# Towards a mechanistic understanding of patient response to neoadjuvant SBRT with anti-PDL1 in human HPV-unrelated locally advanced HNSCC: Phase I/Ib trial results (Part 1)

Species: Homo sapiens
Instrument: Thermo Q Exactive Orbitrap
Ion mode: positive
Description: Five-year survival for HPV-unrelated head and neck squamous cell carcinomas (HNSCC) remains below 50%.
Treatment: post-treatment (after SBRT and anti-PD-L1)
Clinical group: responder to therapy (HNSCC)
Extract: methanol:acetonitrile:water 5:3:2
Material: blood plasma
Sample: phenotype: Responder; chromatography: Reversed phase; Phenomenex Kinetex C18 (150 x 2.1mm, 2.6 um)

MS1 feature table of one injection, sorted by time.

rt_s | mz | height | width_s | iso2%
46 | 188.092 | 3.0e4 | 8 | -
46 | 595.135 | 2.8e4 | 3 | -
46 | 179.107 | 2.7e4 | 7 | -
46 | 85.065 | 5.9e4 | 65 | -
47 | 192.032 | 3.3e4 | 4 | -
47 | 203.081 | 2.8e4 | 4 | -
47 | 200.201 | 2.6e4 | 4 | -
47 | 71.050 | 4.6e4 | 59 | -
47 | 112.067 | 4.6e4 | 60 | -
47 | 140.034 | 3.3e4 | 5 | -
48 | 177.043 | 1.5e5 | 8 | -
48 | 215.066 | 3.6e4 | 4 | -
48 | 125.023 | 3.2e4 | 4 | -
48 | 85.048 | 2.9e4 | 7 | -
48 | 116.043 | 2.3e4 | 4 | -
48 | 129.055 | 2.4e5 | 22 | -
48 | 179.040 | 1.2e5 | 8 | -
48 | 112.076 | 1.0e5 | 68 | -
48 | 117.103 | 6.6e4 | 8 | -
48 | 125.060 | 6.1e4 | 65 | -
48 | 151.075 | 5.8e4 | 65 | -
48 | 129.074 | 5.1e4 | 34 | -
48 | 181.037 | 4.7e4 | 7 | -
48 | 132.989 | 4.2e4 | 55 | -
48 | 113.024 | 3.8e4 | 59 | -
48 | 185.081 | 3.4e4 | 8 | -
48 | 198.112 | 3.1e4 | 4 | -
48 | 95.050 | 3.0e4 | 7 | -
48 | 126.046 | 2.8e4 | 7 | -
49 | 337.996 | 3.9e4 | 8 | -
49 | 170.958 | 3.6e4 | 4 | -
49 | 100.048 | 3.0e4 | 4 | -
49 | 82.066 | 2.7e4 | 5 | -
49 | 111.064 | 2.6e4 | 2 | -
49 | 119.049 | 4.1e4 | 6 | -
49 | 169.097 | 1.1e5 | 4 | -
49 | 147.044 | 4.0e4 | 6 | -
50 | 133.968 | 4.3e4 | 8 | -
50 | 417.962 | 2.8e4 | 3 | -
51 | 174.957 | 4.4e4 | 49 | -
51 | 379.990 | 3.0e4 | 4 | -
51 | 172.956 | 1.5e5 | 15 | -
51 | 189.959 | 1.2e5 | 25 | -
51 | 186.993 | 6.1e4 | 12 | -
51 | 220.953 | 5.4e4 | 7 | -
51 | 139.003 | 5.2e4 | 7 | -
51 | 141.054 | 5.0e4 | 59 | -
51 | 322.949 | 4.4e4 | 3 | -
51 | 230.990 | 3.9e4 | 2 | -
51 | 403.968 | 3.9e4 | 5 | -
51 | 205.029 | 3.6e4 | 3 | -
51 | 207.925 | 3.2e4 | 4 | -
51 | 157.013 | 3.0e4 | 3 | -
51 | 227.022 | 2.6e4 | 4 | -
51 | 684.202 | 3.7e4 | 48 | -
52 | 193.034 | 1.7e5 | 6 | -
52 | 281.922 | 8.8e4 | 4 | -
52 | 175.024 | 8.8e4 | 5 | -
52 | 236.998 | 7.5e4 | 6 | -
52 | 166.943 | 5.0e4 | 20 | -
52 | 129.018 | 1.3e5 | 6 | -
52 | 147.029 | 9.9e4 | 6 | -
52 | 112.062 | 3.0e4 | 3 | -
53 | 107.071 | 4.6e4 | 61 | -
53 | 190.987 | 8.8e4 | 11 | -
53 | 443.986 | 5.6e4 | 12 | -
53 | 187.133 | 4.7e4 | 63 | -
53 | 149.953 | 4.4e4 | 16 | -
53 | 194.975 | 3.3e4 | 6 | -
53 | 172.992 | 3.1e4 | 7 | -
53 | 333.118 | 3.1e4 | 3 | -
53 | 205.107 | 2.8e4 | 4 | -
53 | 299.061 | 1.3e5 | 67 | -
53 | 168.013 | 1.0e5 | 10 | -
53 | 162.058 | 8.0e4 | 12 | -
53 | 190.979 | 7.6e4 | 14 | -
53 | 291.951 | 5.9e4 | 8 | -
53 | 219.966 | 5.3e4 | 11 | -
53 | 335.977 | 4.8e4 | 6 | -
53 | 149.940 | 4.7e4 | 13 | -
53 | 174.953 | 4.7e4 | 22 | -
53 | 159.101 | 4.4e4 | 58 | -
53 | 240.180 | 3.8e4 | 3 | -
53 | 166.058 | 3.6e4 | 2 | -
53 | 357.066 | 3.6e4 | 6 | -
53 | 167.081 | 3.4e4 | 29 | -
53 | 297.242 | 3.3e4 | 3 | -
53 | 190.107 | 3.2e4 | 16 | -
53 | 182.058 | 3.2e4 | 5 | -
53 | 201.148 | 3.1e4 | 11 | -
53 | 213.983 | 2.9e4 | 5 | -
54 | 127.087 | 6.0e4 | 65 | -
54 | 214.003 | 2.0e5 | 15 | -
54 | 363.035 | 4.0e4 | 18 | -
54 | 153.055 | 3.9e4 | 57 | -
54 | 182.092 | 3.2e4 | 28 | -
55 | 196.008 | 5.4e4 | 10 | -
55 | 112.040 | 5.4e4 | 65 | -
55 | 192.976 | 5.2e4 | 13 | -
55 | 150.055 | 3.0e4 | 6 | -
55 | 212.091 | 2.9e4 | 3 | -
55 | 100.012 | 2.4e4 | 4 | -
55 | 139.988 | 1.2e5 | 46 | -
55 | 557.173 | 6.4e4 | 48 | -
55 | 191.956 | 3.6e4 | 10 | -
55 | 102.013 | 3.4e4 | 5 | -
55 | 159.065 | 3.3e4 | 44 | -
55 | 166.050 | 3.2e4 | 4 | -
55 | 126.046 | 2.8e4 | 3 | -
56 | 228.232 | 3.3e4 | 24 | -
56 | 520.139 | 3.3e4 | 5 | -
56 | 447.099 | 3.1e4 | 4 | -
57 | 159.969 | 1.7e5 | 51 | -
57 | 87.045 | 1.1e5 | 67 | -
57 | 146.961 | 7.0e4 | 52 | -
57 | 174.034 | 3.8e4 | 46 | -
57 | 510.185 | 3.6e4 | 8 | -
57 | 240.180 | 3.6e4 | 15 | -
57 | 196.097 | 3.6e4 | 59 | -
57 | 657.226 | 3.5e4 | 10 | -
57 | 167.963 | 3.3e4 | 10 | -
57 | 241.179 | 3.2e4 | 4 | -
57 | 195.102 | 2.8e4 | 2 | -
57 | 150.077 | 2.8e4 | 14 | -
58 | 244.998 | 3.5e4 | 8 | -
58 | 262.038 | 8.1e4 | 5 | -
58 | 235.133 | 4.8e4 | 49 | -
58 | 140.082 | 4.3e4 | 28 | -
58 | 293.097 | 3.4e4 | 6 | -
58 | 539.145 | 3.3e4 | 5 | -
58 | 180.990 | 3.2e4 | 15 | -
58 | 162.967 | 3.1e4 | 5 | -
58 | 214.988 | 3.0e4 | 4 | -
58 | 201.148 | 2.9e4 | 9 | -
58 | 131.090 | 2.8e4 | 2 | -
58 | 75.045 | 2.6e4 | 2 | -
59 | 157.988 | 2.8e4 | 3 | -
59 | 73.066 | 2.5e4 | 4 | -
59 | 141.959 | 1.9e5 | 53 | -
59 | 126.972 | 7.6e4 | 56 | -
59 | 70.013 | 5.2e4 | 49 | -
59 | 226.084 | 4.9e4 | 10 | -
59 | 110.009 | 4.4e4 | 45 | -
59 | 85.040 | 3.6e4 | 41 | -
59 | 297.242 | 2.8e4 | 3 | -
59 | 184.985 | 1.6e5 | 55 | -
59 | 153.998 | 1.4e5 | 21 | -
59 | 131.974 | 1.2e5 | 51 | -
59 | 89.507 | 4.1e4 | 41 | -
59 | 176.030 | 3.0e4 | 4 | -
59 | 152.995 | 2.4e4 | 2 | -
60 | 199.029 | 5.6e4 | 55 | -
60 | 81.034 | 3.2e4 | 56 | -
60 | 436.166 | 3.0e4 | 4 | -
60 | 127.967 | 2.6e4 | 4 | -
60 | 106.050 | 2.5e4 | 4 | -
60 | 98.513 | 1.5e5 | 55 | -
61 | 218.138 | 1.5e5 | 11 | -
61 | 183.138 | 5.3e4 | 65 | -
61 | 411.093 | 3.8e4 | 42 | -
62 | 100.012 | 2.8e4 | 8 | -
62 | 126.046 | 2.6e4 | 3 | -
62 | 212.092 | 3.1e4 | 6 | -
62 | 158.986 | 2.7e4 | 3 | -
63 | 82.066 | 3.5e4 | 15 | -
63 | 140.034 | 3.2e4 | 26 | -
63 | 85.077 | 2.0e5 | 47 | -
63 | 129.055 | 2.0e5 | 7 | -
63 | 140.071 | 1.0e5 | 55 | -
63 | 171.034 | 8.4e4 | 46 | -
63 | 168.102 | 3.5e4 | 35 | -
63 | 125.043 | 3.3e4 | 8 | -
63 | 89.072 | 3.3e4 | 4 | -
63 | 128.082 | 3.3e4 | 44 | -
63 | 88.113 | 3.1e4 | 9 | -
63 | 762.177 | 3.0e4 | 4 | -
63 | 171.065 | 2.7e4 | 6 | -
64 | 247.096 | 2.6e4 | 6 | -
64 | 95.050 | 2.6e4 | 7 | -
64 | 109.076 | 3.0e4 | 23 | -
64 | 181.993 | 4.0e4 | 27 | -
65 | 205.107 | 2.8e4 | 5 | -
66 | 122.019 | 4.3e4 | 45 | -
66 | 131.049 | 4.2e4 | 19 | -
66 | 191.956 | 3.1e4 | 9 | -
66 | 241.179 | 2.9e4 | 3 | -
66 | 215.164 | 2.6e4 | 5 | -
66 | 192.062 | 2.5e4 | 2 | -
66 | 143.039 | 2.2e5 | 46 | -
66 | 130.008 | 1.8e5 | 46 | -
66 | 145.035 | 1.1e5 | 46 | -
66 | 185.983 | 8.8e4 | 54 | -
66 | 185.023 | 8.4e4 | 44 | -
66 | 115.964 | 5.9e4 | 54 | -
66 | 162.007 | 5.2e4 | 49 | -
66 | 118.065 | 4.0e4 | 37 | -
66 | 539.145 | 3.1e4 | 4 | -
66 | 152.082 | 2.9e4 | 7 | -
66 | 211.133 | 2.8e4 | 12 | -
66 | 301.141 | 2.8e4 | 8 | -
